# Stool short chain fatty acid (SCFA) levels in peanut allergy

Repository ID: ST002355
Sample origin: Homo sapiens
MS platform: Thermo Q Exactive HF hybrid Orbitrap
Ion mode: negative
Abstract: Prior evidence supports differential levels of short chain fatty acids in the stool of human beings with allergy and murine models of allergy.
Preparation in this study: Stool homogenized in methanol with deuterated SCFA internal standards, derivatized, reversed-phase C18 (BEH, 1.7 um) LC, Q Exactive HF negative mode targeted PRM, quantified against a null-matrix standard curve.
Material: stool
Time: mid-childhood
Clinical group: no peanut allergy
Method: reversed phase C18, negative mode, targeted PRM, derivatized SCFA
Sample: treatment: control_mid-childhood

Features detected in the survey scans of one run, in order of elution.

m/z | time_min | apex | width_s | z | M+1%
163.8966 | 9.47 | 7.2e3 | 11 | - | -
490.0971 | 9.47 | 5.4e3 | 2 | - | -
261.9199 | 9.47 | 4.4e3 | 3 | - | -
463.0781 | 9.48 | 6.8e3 | 3 | - | -
355.1120 | 9.48 | 1.2e4 | 13 | - | -
345.1718 | 9.48 | 8.9e3 | 8 | - | -
267.1440 | 9.48 | 4.5e3 | 2 | - | -
185.0061 | 9.48 | 4.5e3 | 3 | - | -
337.0731 | 9.49 | 9.7e3 | 3 | - | -
298.8875 | 9.49 | 7.2e3 | 4 | - | -
376.9039 | 9.49 | 6.7e3 | 12 | - | -
359.8714 | 9.49 | 5.5e3 | 11 | - | -
166.0138 | 9.49 | 5.1e3 | 2 | - | -
444.8915 | 9.49 | 4.6e3 | 9 | - | -
174.0013 | 9.49 | 3.8e3 | 5 | - | -
411.8551 | 9.49 | 6.6e3 | 9 | - | -
455.1428 | 9.49 | 5.2e3 | 5 | - | -
425.1102 | 9.49 | 5.0e3 | 9 | - | -
229.1444 | 9.49 | 5.0e3 | 5 | - | -
425.1619 | 9.49 | 4.7e3 | 2 | - | -
342.8730 | 9.49 | 4.0e3 | 10 | - | -
244.9477 | 9.50 | 4.5e3 | 2 | - | -
355.1588 | 9.50 | 2.2e4 | 4 | - | -
383.1433 | 9.50 | 9.4e3 | 13 | - | -
218.9821 | 9.50 | 7.5e3 | 11 | - | -
162.0188 | 9.51 | 7.4e3 | 3 | - | -
278.0938 | 9.51 | 7.3e3 | 1 | - | -
214.8790 | 9.51 | 5.4e3 | 8 | - | -
171.0655 | 9.51 | 1.2e4 | 7 | - | -
436.8774 | 9.52 | 1.1e4 | 2 | - | -
333.0156 | 9.52 | 9.1e3 | 2 | - | -
409.0359 | 9.53 | 2.3e4 | 4 | - | -
315.1393 | 9.53 | 2.2e4 | 4 | - | -
363.9882 | 9.53 | 2.1e4 | 5 | - | -
152.0456 | 9.53 | 2.0e4 | 4 | - | -
382.0502 | 9.53 | 1.7e4 | 4 | - | -
411.0314 | 9.53 | 1.6e4 | 3 | - | -
303.1163 | 9.54 | 2.0e4 | 5 | - | -
380.0512 | 9.54 | 2.0e4 | 4 | - | -
196.1167 | 9.54 | 1.8e4 | 3 | - | -
387.0540 | 9.54 | 1.4e4 | 3 | - | -
183.0269 | 9.54 | 1.3e4 | 3 | - | -
385.9392 | 9.54 | 1.2e4 | 3 | - | -
187.9413 | 9.54 | 9.5e3 | 4 | - | -
414.0302 | 9.54 | 2.2e4 | 4 | - | -
375.0980 | 9.54 | 2.2e4 | 3 | - | -
317.9516 | 9.54 | 2.1e4 | 5 | - | -
442.0043 | 9.54 | 1.8e4 | 3 | - | -
196.9465 | 9.54 | 1.8e4 | 14 | - | -
394.8914 | 9.54 | 1.6e4 | 3 | - | -
376.0138 | 9.54 | 1.5e4 | 3 | - | -
182.9766 | 9.54 | 1.3e4 | 4 | - | -
355.1705 | 9.54 | 1.3e4 | 2 | - | -
434.0283 | 9.54 | 1.2e4 | 3 | - | -
223.1278 | 9.55 | 2.1e4 | 3 | - | -
365.9849 | 9.55 | 1.6e4 | 5 | - | -
274.0935 | 9.56 | 2.0e4 | 4 | - | -
243.9465 | 9.56 | 1.7e4 | 5 | - | -
339.0143 | 9.56 | 1.8e4 | 4 | - | -
400.9096 | 9.56 | 1.5e4 | 6 | - | -
304.1232 | 9.57 | 1.3e4 | 3 | - | -
154.9273 | 9.57 | 1.0e4 | 15 | - | -
227.9815 | 9.57 | 1.4e4 | 4 | - | -
234.7613 | 9.58 | 6.2e3 | 3 | - | -
174.9257 | 9.58 | 5.4e3 | 9 | - | -
235.8615 | 9.58 | 1.0e4 | 3 | - | -
180.8990 | 9.58 | 9.6e3 | 11 | - | -
157.8714 | 9.59 | 6.4e3 | 2 | - | -
459.1276 | 9.59 | 5.6e3 | 1 | - | -
160.8919 | 9.59 | 4.8e3 | 8 | - | -
359.1538 | 9.59 | 1.7e4 | 10 | - | -
469.2269 | 9.59 | 1.1e4 | 3 | - | -
395.1678 | 9.59 | 4.1e3 | 10 | - | -
380.1239 | 9.60 | 1.5e4 | 3 | - | -
329.2337 | 9.60 | 1.4e4 | 3 | - | -
312.1363 | 9.60 | 1.4e4 | 3 | - | -
188.9326 | 9.60 | 5.6e3 | 27 | - | -
266.1308 | 9.60 | 1.2e4 | 3 | - | -
213.0150 | 9.60 | 4.8e3 | 5 | - | -
254.9057 | 9.60 | 3.8e3 | 1 | - | -
370.0659 | 9.61 | 6.1e3 | 2 | - | -
164.0345 | 9.61 | 4.5e3 | 3 | - | -
254.9209 | 9.62 | 6.3e3 | 5 | - | -
157.8713 | 9.62 | 6.1e3 | 1 | - | -
387.8757 | 9.62 | 4.5e3 | 5 | - | -
314.8510 | 9.62 | 3.7e3 | 2 | - | -
369.1744 | 9.62 | 6.8e3 | 4 | - | -
261.9198 | 9.62 | 4.4e3 | 2 | - | -
181.9465 | 9.62 | 4.2e3 | 7 | - | -
156.9244 | 9.62 | 3.7e3 | 5 | - | -
336.1760 | 9.63 | 2.2e4 | 4 | - | -
341.1429 | 9.63 | 1.3e4 | 9 | - | -
227.1287 | 9.63 | 6.9e3 | 7 | - | -
343.1223 | 9.63 | 4.3e3 | 2 | - | -
356.8881 | 9.63 | 3.9e3 | 2 | - | -
151.0391 | 9.63 | 9.3e3 | 20 | - | -
166.9260 | 9.63 | 4.8e3 | 3 | - | -
157.8714 | 9.64 | 6.3e3 | 2 | - | -
321.9429 | 9.64 | 4.2e3 | 10 | - | -
199.9358 | 9.64 | 4.9e3 | 62 | - | -
391.8972 | 9.64 | 4.0e3 | 13 | - | -
237.8975 | 9.65 | 5.0e3 | 68 | - | -
345.8644 | 9.65 | 4.1e3 | 6 | - | -
340.8863 | 9.65 | 4.0e3 | 5 | - | -
345.1556 | 9.65 | 3.9e3 | 5 | - | -
241.1444 | 9.66 | 1.9e4 | 9 | - | -
248.0801 | 9.66 | 5.6e3 | 7 | - | -
359.0750 | 9.66 | 4.9e3 | 2 | - | -
235.9896 | 9.66 | 8.7e3 | 7 | - | -
297.2430 | 9.66 | 7.0e3 | 8 | - | -
174.9960 | 9.66 | 6.3e3 | 9 | - | -
325.2876 | 9.66 | 5.9e3 | 6 | - | -
234.1580 | 9.66 | 4.4e3 | 35 | - | -
185.0061 | 9.66 | 4.4e3 | 3 | - | -
379.8212 | 9.66 | 4.3e3 | 6 | - | -
186.9137 | 9.66 | 4.0e3 | 4 | - | -
324.8823 | 9.66 | 4.0e3 | 3 | - | -
171.9800 | 9.67 | 9.4e3 | 3 | - | -
157.8713 | 9.67 | 4.5e3 | 3 | - | -
385.1402 | 9.67 | 4.4e3 | 6 | - | -
273.9236 | 9.67 | 4.3e3 | 13 | - | -
241.9135 | 9.67 | 4.0e3 | 11 | - | -
271.9245 | 9.67 | 3.8e3 | 5 | - | -
437.8488 | 9.68 | 4.6e3 | 10 | - | -
174.0013 | 9.68 | 4.1e3 | 14 | - | -
226.9178 | 9.68 | 5.6e3 | 47 | - | -
186.0014 | 9.68 | 4.7e3 | 13 | - | -
181.9169 | 9.68 | 3.8e3 | 3 | - | -
355.1588 | 9.68 | 1.6e4 | 16 | - | -
171.8311 | 9.68 | 4.6e3 | 7 | - | -
304.9176 | 9.69 | 6.8e3 | 8 | - | -
427.8587 | 9.69 | 5.9e3 | 6 | - | -
183.9126 | 9.69 | 4.1e3 | 11 | - | -
237.0767 | 9.70 | 7.5e3 | 2 | - | -
334.9115 | 9.70 | 4.7e3 | 36 | - | -
181.9370 | 9.70 | 3.9e3 | 3 | - | -
157.8715 | 9.70 | 6.9e3 | 5 | - | -
284.9249 | 9.70 | 4.3e3 | 3 | - | -
363.8697 | 9.71 | 4.0e3 | 10 | - | -
184.8952 | 9.71 | 3.8e3 | 4 | - | -
329.2336 | 9.71 | 6.0e3 | 4 | - | -
244.9478 | 9.71 | 4.8e3 | 37 | - | -
309.0997 | 9.71 | 4.0e3 | 2 | - | -
395.9089 | 9.72 | 4.3e3 | 8 | - | -
171.8310 | 9.72 | 4.1e3 | 2 | - | -
307.8562 | 9.72 | 3.8e3 | 13 | - | -
318.0925 | 9.72 | 2.0e4 | 3 | - | -
432.0855 | 9.72 | 7.8e3 | 3 | - | -
322.8933 | 9.72 | 5.4e3 | 3 | - | -
300.1522 | 9.73 | 9.7e3 | 34 | - | -
315.0739 | 9.73 | 8.8e3 | 3 | - | -
343.1223 | 9.73 | 5.2e3 | 10 | - | -
387.8756 | 9.73 | 4.8e3 | 8 | - | -
314.8510 | 9.73 | 4.4e3 | 9 | - | -
291.8840 | 9.74 | 6.3e3 | 13 | - | -
324.8824 | 9.74 | 4.5e3 | 17 | - | -
309.8702 | 9.74 | 4.3e3 | 9 | - | -
369.8613 | 9.74 | 4.1e3 | 4 | - | -
429.0669 | 9.74 | 3.9e3 | 2 | - | -
235.9904 | 9.74 | 8.5e3 | 2 | - | -
171.8309 | 9.74 | 4.6e3 | 3 | - | -
150.9460 | 9.74 | 4.2e3 | 8 | - | -
319.8880 | 9.74 | 3.8e3 | 2 | - | -
343.1588 | 9.74 | 1.8e4 | 4 | - | -
185.0062 | 9.74 | 5.1e3 | 13 | - | -
196.8848 | 9.74 | 3.8e3 | 7 | - | -
495.0951 | 9.75 | 5.1e3 | 4 | - | -
184.8948 | 9.75 | 4.6e3 | 2 | - | -
321.9040 | 9.76 | 5.2e3 | 48 | - | -
267.1440 | 9.76 | 4.2e3 | 6 | - | -
171.0268 | 9.77 | 4.4e3 | 21 | - | -
192.0410 | 9.77 | 1.5e4 | 3 | - | -
179.0707 | 9.77 | 4.0e3 | 4 | - | -
459.1277 | 9.78 | 5.2e3 | 2 | - | -
225.9155 | 9.78 | 4.8e3 | 15 | - | -
174.9257 | 9.78 | 4.6e3 | 2 | - | -
287.9129 | 9.78 | 4.0e3 | 2 | - | -
320.8712 | 9.78 | 4.0e3 | 7 | - | -
325.0802 | 9.78 | 5.8e3 | 16 | - | -
365.8893 | 9.78 | 5.2e3 | 4 | - | -
307.8752 | 9.78 | 4.2e3 | 5 | - | -
248.8906 | 9.78 | 4.1e3 | 8 | - | -
306.0345 | 9.79 | 1.2e4 | 3 | - | -
181.0863 | 9.79 | 5.1e3 | 10 | - | -
351.9010 | 9.79 | 4.8e3 | 3 | - | -
325.2913 | 9.79 | 4.4e3 | 3 | - | -
337.8890 | 9.79 | 4.3e3 | 15 | - | -
294.9857 | 9.79 | 3.8e3 | 13 | - | -
209.8334 | 9.79 | 4.8e3 | 32 | - | -
360.1730 | 9.79 | 4.4e3 | 2 | - | -
423.0996 | 9.79 | 4.3e3 | 21 | - | -
493.2248 | 9.80 | 4.9e3 | 2 | - | -
157.8713 | 9.80 | 4.0e3 | 1 | - | -
171.8312 | 9.80 | 5.0e3 | 3 | - | -
286.9123 | 9.80 | 4.9e3 | 27 | - | -
336.0452 | 9.81 | 2.0e4 | 3 | - | -
214.8790 | 9.81 | 4.7e3 | 13 | - | -
325.2876 | 9.82 | 6.1e3 | 6 | - | -
174.9957 | 9.82 | 5.5e3 | 3 | - | -
334.8808 | 9.82 | 5.2e3 | 12 | - | -
